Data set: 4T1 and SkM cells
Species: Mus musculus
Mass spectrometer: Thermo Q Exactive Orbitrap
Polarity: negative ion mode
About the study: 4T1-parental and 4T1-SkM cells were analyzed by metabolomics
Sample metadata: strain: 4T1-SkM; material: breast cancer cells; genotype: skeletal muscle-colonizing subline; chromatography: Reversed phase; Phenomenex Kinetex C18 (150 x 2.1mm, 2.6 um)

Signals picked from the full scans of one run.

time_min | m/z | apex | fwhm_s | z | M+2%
2.08 | 431.184 | 1.3e5 | 2 | - | -
2.09 | 473.218 | 1.3e6 | 2 | 1 | 5
2.10 | 157.122 | 8.7e5 | 2 | 1 | -
2.13 | 106.040 | 3.4e5 | 2 | 1 | -
2.15 | 485.069 | 4.9e5 | 2 | 1 | 10
2.17 | 171.138 | 5.0e5 | 2 | 1 | -
2.22 | 365.219 | 4.9e5 | 25 | 1 | 2
2.23 | 305.198 | 2.0e5 | 29 | - | -
2.24 | 233.154 | 2.0e5 | 2 | - | -
2.25 | 165.040 | 1.1e5 | 2 | - | -
2.26 | 106.040 | 8.4e5 | 2 | 1 | -
2.26 | 83.024 | 1.5e5 | 11 | 1 | -
2.29 | 205.159 | 1.1e5 | 1 | - | -
2.32 | 467.286 | 3.7e5 | 34 | 1 | 6
2.33 | 347.172 | 3.0e5 | 2 | 1 | -
2.33 | 199.170 | 2.7e5 | 2 | 1 | -
2.33 | 361.188 | 2.3e5 | 2 | 1 | 8
2.40 | 443.242 | 1.5e5 | 34 | 1 | -
2.44 | 695.312 | 2.4e5 | 2 | 1 | -
2.44 | 681.297 | 1.9e5 | 2 | 1 | -
2.46 | 375.294 | 4.8e6 | 64 | 1 | 2
2.48 | 391.306 | 1.3e5 | 75 | - | -
2.50 | 377.299 | 1.2e5 | 63 | - | -
2.50 | 106.040 | 4.9e5 | 2 | - | -
2.56 | 106.040 | 5.2e5 | 2 | - | -
2.56 | 303.233 | 1.9e5 | 2 | 1 | -
2.56 | 227.201 | 6.0e5 | 2 | 1 | -
2.58 | 389.309 | 5.9e6 | 74 | 1 | 3
2.60 | 253.217 | 2.1e5 | 3 | 1 | -
2.68 | 106.040 | 5.8e5 | 4 | 1 | -
2.72 | 241.217 | 2.5e5 | 3 | 1 | -
2.86 | 106.040 | 1.0e6 | 3 | 1 | -
2.87 | 134.893 | 1.9e5 | 6 | - | -
2.91 | 255.233 | 6.6e6 | 2 | 1 | 1
2.91 | 585.528 | 4.5e5 | 3 | 1 | 9
2.91 | 301.238 | 1.9e5 | 2 | 1 | -
2.91 | 351.221 | 1.3e5 | 3 | 1 | -
2.94 | 281.249 | 1.4e6 | 3 | 1 | 2
2.94 | 611.544 | 1.6e5 | 3 | 1 | -
2.95 | 106.040 | 9.9e5 | 2 | 1 | -
3.05 | 106.040 | 1.6e6 | 5 | 1 | -
3.05 | 131.035 | 1.4e5 | 5 | - | -
3.05 | 145.051 | 1.1e5 | 4 | 1 | -
3.13 | 367.262 | 2.6e5 | 55 | - | -
3.13 | 269.249 | 2.1e5 | 3 | 1 | -
3.17 | 135.944 | 1.4e5 | 41 | - | -
3.22 | 365.265 | 7.6e5 | 59 | 1 | -
3.30 | 90.008 | 1.1e5 | 2 | - | -
3.35 | 533.406 | 3.1e5 | 50 | 1 | -
3.36 | 131.035 | 1.5e5 | 7 | 1 | -
3.36 | 92.024 | 1.2e5 | 4 | 1 | -
3.36 | 90.008 | 1.1e5 | 3 | - | -
3.37 | 145.051 | 1.2e5 | 7 | - | -
3.40 | 283.264 | 3.9e6 | 2 | 1 | 2
3.40 | 613.560 | 2.9e5 | 3 | 1 | 10
3.40 | 329.270 | 1.7e5 | 2 | 1 | -
3.40 | 379.252 | 1.4e5 | 2 | 1 | 3
3.49 | 509.362 | 2.2e5 | 41 | 1 | 38
3.51 | 90.008 | 1.1e5 | 5 | - | -
3.57 | 131.035 | 1.6e5 | 3 | - | -
3.57 | 130.040 | 1.2e5 | 3 | 1 | -
3.57 | 106.040 | 2.7e6 | 5 | 1 | -
3.57 | 107.035 | 2.6e5 | 5 | 1 | 21
3.57 | 145.051 | 1.7e5 | 5 | - | -
3.57 | 133.051 | 1.2e5 | 6 | 1 | -
3.66 | 365.219 | 1.1e5 | 43 | - | -
3.75 | 116.927 | 8.3e6 | 10 | - | -
3.75 | 117.927 | 1.2e6 | 11 | 1 | 1
3.75 | 114.933 | 3.4e5 | 10 | - | -
3.75 | 87.007 | 2.5e5 | 9 | 1 | -
3.75 | 375.294 | 8.2e5 | 3 | 1 | 3
3.75 | 519.391 | 2.4e5 | 4 | 1 | 7
3.75 | 207.105 | 1.8e5 | 42 | 1 | -
3.75 | 351.203 | 1.6e5 | 3 | 1 | 7
3.75 | 160.934 | 1.3e5 | 2 | - | -
3.76 | 128.034 | 9.2e5 | 2 | 1 | -
3.76 | 88.003 | 4.0e5 | 2 | - | -
3.76 | 804.577 | 3.9e5 | 3 | 1 | 12
3.76 | 830.593 | 1.4e5 | 3 | 1 | 22
3.76 | 285.083 | 1.2e5 | 19 | - | -
3.77 | 818.592 | 3.1e5 | 3 | 1 | 13
3.77 | 102.955 | 2.5e5 | 2 | - | -
3.77 | 145.050 | 2.0e5 | 2 | - | -
3.77 | 173.081 | 1.9e5 | 2 | - | -
3.77 | 844.608 | 1.3e5 | 3 | 1 | 16
3.77 | 208.934 | 1.2e5 | 2 | - | -
3.78 | 141.016 | 3.8e6 | 2 | 1 | 1
3.78 | 127.000 | 2.9e6 | 2 | 1 | -
3.78 | 112.984 | 1.3e6 | 2 | 1 | -
3.78 | 158.938 | 1.2e6 | 2 | 1 | -
3.78 | 115.919 | 5.6e5 | 2 | - | -
3.78 | 121.028 | 4.5e5 | 5 | 1 | -
3.78 | 144.922 | 3.8e5 | 2 | - | -
3.78 | 100.932 | 3.4e5 | 2 | - | -
3.78 | 187.097 | 2.3e5 | 2 | - | -
3.78 | 159.938 | 1.5e5 | 4 | - | -
3.78 | 116.971 | 1.2e5 | 2 | - | -
3.78 | 209.004 | 1.2e5 | 2 | - | -
3.78 | 234.975 | 1.1e5 | 2 | - | -
3.78 | 134.046 | 1.1e5 | 6 | - | -
3.78 | 194.988 | 1.1e5 | 2 | - | -
3.78 | 89.023 | 2.8e6 | 3 | 1 | -
3.78 | 118.923 | 1.6e6 | 2 | - | -
3.78 | 123.901 | 1.3e6 | 3 | - | -
3.78 | 146.907 | 1.0e6 | 2 | - | -
3.78 | 125.899 | 9.1e5 | 2 | - | -
3.78 | 200.892 | 8.5e5 | 5 | - | -
3.78 | 148.906 | 4.3e5 | 2 | - | -
3.78 | 119.923 | 1.9e5 | 1 | - | -
3.78 | 127.896 | 1.8e5 | 3 | - | -
3.78 | 72.992 | 1.4e5 | 4 | - | -
3.78 | 214.832 | 1.2e5 | 2 | - | -
3.78 | 100.003 | 1.2e5 | 3 | - | -
3.78 | 75.007 | 1.1e5 | 3 | - | -
3.78 | 168.996 | 1.1e5 | 2 | - | -
3.78 | 148.990 | 1.1e5 | 2 | - | -
3.79 | 122.968 | 3.7e6 | 2 | - | -
3.79 | 96.959 | 2.1e6 | 3 | - | -
3.79 | 174.953 | 2.0e5 | 2 | - | -
3.79 | 123.968 | 1.8e5 | 2 | - | -
3.79 | 165.018 | 1.5e5 | 8 | 1 | -
3.79 | 124.965 | 1.4e5 | 2 | - | -
3.79 | 103.002 | 1.1e5 | 9 | - | -
3.79 | 215.009 | 1.1e5 | 9 | - | -
3.80 | 156.996 | 1.2e5 | 4 | - | -
3.81 | 196.901 | 5.9e5 | 9 | - | -
3.81 | 176.948 | 3.5e5 | 5 | - | -
3.81 | 96.974 | 3.5e5 | 4 | - | -
3.81 | 191.019 | 1.8e5 | 19 | - | -
3.81 | 198.897 | 9.7e5 | 4 | - | -
3.81 | 276.874 | 8.0e5 | 5 | - | -
3.81 | 180.940 | 2.6e5 | 5 | - | -
3.81 | 278.870 | 2.6e5 | 4 | - | -
3.81 | 236.916 | 2.2e5 | 3 | - | -
3.81 | 199.896 | 1.6e5 | 3 | - | -
3.81 | 426.022 | 1.1e5 | 6 | - | -
3.82 | 98.970 | 8.4e5 | 5 | - | -
3.82 | 238.911 | 5.8e5 | 3 | - | -
3.82 | 99.005 | 2.9e5 | 4 | - | -
3.82 | 119.034 | 2.9e5 | 18 | - | -
3.82 | 240.907 | 2.4e5 | 3 | - | -
3.82 | 130.086 | 2.1e5 | 13 | - | -
3.82 | 178.972 | 1.6e5 | 5 | - | -
3.82 | 277.874 | 1.6e5 | 5 | - | -
3.82 | 292.899 | 1.5e5 | 4 | - | -
3.82 | 154.927 | 1.5e5 | 2 | - | -
3.82 | 92.927 | 1.3e5 | 2 | - | -
3.82 | 318.885 | 1.2e5 | 3 | 1 | 66
3.83 | 134.893 | 4.6e6 | 15 | - | -
3.83 | 136.891 | 1.6e6 | 15 | - | -
3.83 | 114.935 | 1.4e6 | 7 | 1 | 52
3.83 | 155.001 | 8.7e5 | 29 | 1 | -
3.83 | 178.944 | 6.2e5 | 4 | - | -
3.83 | 135.894 | 4.9e5 | 15 | - | -
3.83 | 132.899 | 2.4e5 | 14 | - | -
3.83 | 137.891 | 1.5e5 | 15 | 1 | -
3.83 | 100.984 | 1.3e5 | 7 | - | -
3.83 | 96.968 | 3.9e6 | 14 | - | -
3.83 | 221.121 | 7.1e5 | 18 | 1 | 4
3.83 | 239.077 | 4.9e5 | 13 | - | -
3.83 | 174.946 | 2.5e5 | 26 | - | -
3.83 | 299.099 | 1.9e5 | 13 | 1 | 8
3.83 | 354.852 | 1.2e5 | 7 | 1 | 92
3.84 | 78.958 | 5.5e5 | 12 | - | -
3.84 | 194.946 | 1.7e5 | 8 | - | -
3.86 | 196.894 | 3.2e5 | 14 | - | -
3.86 | 176.935 | 1.5e5 | 12 | - | -
4.05 | 295.831 | 2.0e5 | 16 | - | -
4.08 | 294.831 | 6.7e5 | 16 | - | -
4.12 | 216.853 | 9.7e5 | 16 | - | -
4.12 | 217.853 | 2.2e5 | 15 | - | -
4.16 | 194.905 | 1.5e6 | 25 | - | -
4.16 | 106.040 | 9.1e5 | 15 | 1 | -
4.16 | 195.905 | 2.4e5 | 25 | - | -
4.21 | 91.029 | 1.2e5 | 12 | - | -
4.27 | 141.016 | 4.4e5 | 14 | 1 | -
4.28 | 127.000 | 6.1e5 | 12 | 1 | 1
4.32 | 136.050 | 1.3e5 | 17 | - | -
4.47 | 136.050 | 1.2e5 | 4 | - | -
4.70 | 136.050 | 1.2e5 | 18 | - | -
4.84 | 136.050 | 1.3e5 | 12 | - | -
